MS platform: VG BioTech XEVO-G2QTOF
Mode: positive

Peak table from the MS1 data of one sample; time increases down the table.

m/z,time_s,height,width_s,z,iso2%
227.166,320,1.6e2,12,-,-
437.263,320,1.4e2,15,-,-
504.211,322,3.8e2,6,-,-
495.202,322,3.0e2,10,-,-
449.231,322,2.0e2,11,-,-
311.236,322,1.4e2,18,-,-
125.096,322,1.2e2,29,-,-
530.197,324,3.5e2,15,-,-
1134.337,324,2.7e2,11,-,-
1290.341,324,2.4e2,10,-,-
223.171,324,2.2e2,5,-,-
549.218,324,1.9e2,13,-,-
499.235,324,1.8e2,22,-,-
500.214,324,1.7e2,10,-,-
188.955,324,1.6e2,13,-,-
606.239,326,1.8e2,10,-,-
1172.334,326,1.8e2,8,-,-
563.209,326,1.6e2,18,-,-
481.183,327,2.6e2,10,-,-
763.137,327,1.6e2,10,-,-
608.164,330,3.2e2,16,-,-
668.202,330,1.7e2,13,-,-
137.093,330,1.6e2,10,-,-
265.180,330,1.5e2,8,-,-
207.141,330,1.3e2,16,-,-
149.130,330,1.2e2,7,-,-
135.118,330,1.2e2,14,-,-
209.157,331,3.5e2,8,-,-
764.142,331,1.8e2,11,-,-
191.143,331,1.7e2,13,-,-
133.102,331,1.6e2,14,-,-
169.122,331,1.3e2,22,-,-
247.170,331,1.1e2,9,-,-
763.123,333,3.0e2,15,-,-
737.108,334,1.8e2,13,-,-
223.133,334,1.5e2,3,-,-
765.108,334,1.1e2,10,-,-
630.275,334,2.6e2,6,-,-
551.246,334,1.6e2,9,-,-
163.041,335,4.1e2,15,-,-
765.132,335,1.4e2,12,-,-
499.183,335,1.3e2,5,-,-
155.110,335,1.1e2,16,-,-
1295.185,335,1.4e2,4,-,-
531.213,335,1.1e2,4,-,-
583.235,337,2.2e2,5,-,-
609.165,337,1.4e2,4,-,-
675.232,338,1.7e2,4,-,-
602.268,338,1.7e2,6,-,-
130.964,338,1.5e2,9,-,-
225.152,338,1.2e2,5,-,-
449.116,338,2.3e2,17,-,-
580.208,338,1.8e2,4,-,-
157.121,338,1.3e2,7,-,-
224.168,338,1.3e2,6,-,-
271.634,339,1.8e2,3,-,-
112.018,339,3.0e2,11,-,-
542.260,339,2.2e2,3,-,-
607.146,339,2.0e2,8,-,-
570.245,339,1.4e2,2,-,-
169.976,339,2.1e2,4,-,-
1295.847,339,1.6e2,5,-,-
1306.163,339,1.4e2,6,-,-
1289.167,340,4.2e2,3,3,-
239.165,340,1.6e2,5,-,-
1290.826,341,2.4e2,5,-,-
481.191,341,2.1e2,6,-,-
90.504,341,1.2e2,8,-,-
572.250,341,4.2e2,6,-,-
465.197,341,2.9e2,15,-,-
324.101,341,2.2e2,5,-,-
130.968,341,2.1e2,5,-,-
307.264,341,1.9e2,4,-,-
139.112,341,1.8e2,17,-,-
539.206,341,1.3e2,4,-,-
186.955,341,1.2e2,12,-,-
160.094,341,1.2e2,6,-,-
110.019,342,2.0e2,12,-,-
657.189,343,4.1e2,7,-,-
224.162,343,1.7e2,8,-,-
195.136,343,1.4e2,15,-,-
209.154,343,1.4e2,16,-,-
639.177,345,4.0e2,7,-,-
690.247,345,3.7e2,11,-,-
467.244,345,1.2e2,15,-,-
431.223,346,4.2e2,5,-,-
541.204,346,3.0e2,9,-,-
610.276,346,1.9e2,5,-,-
707.360,346,1.2e2,9,-,-
567.231,347,3.5e2,5,-,-
747.141,347,3.5e2,5,-,-
749.135,347,2.3e2,11,-,-
451.244,347,1.2e2,11,-,-
591.154,349,4.1e2,8,-,-
493.192,349,3.1e2,8,1,-
1219.334,349,2.8e2,8,-,-
570.246,349,1.7e2,8,-,-
1040.429,349,1.6e2,9,-,-
501.206,349,1.5e2,10,-,-
1218.306,350,3.8e2,11,-,-
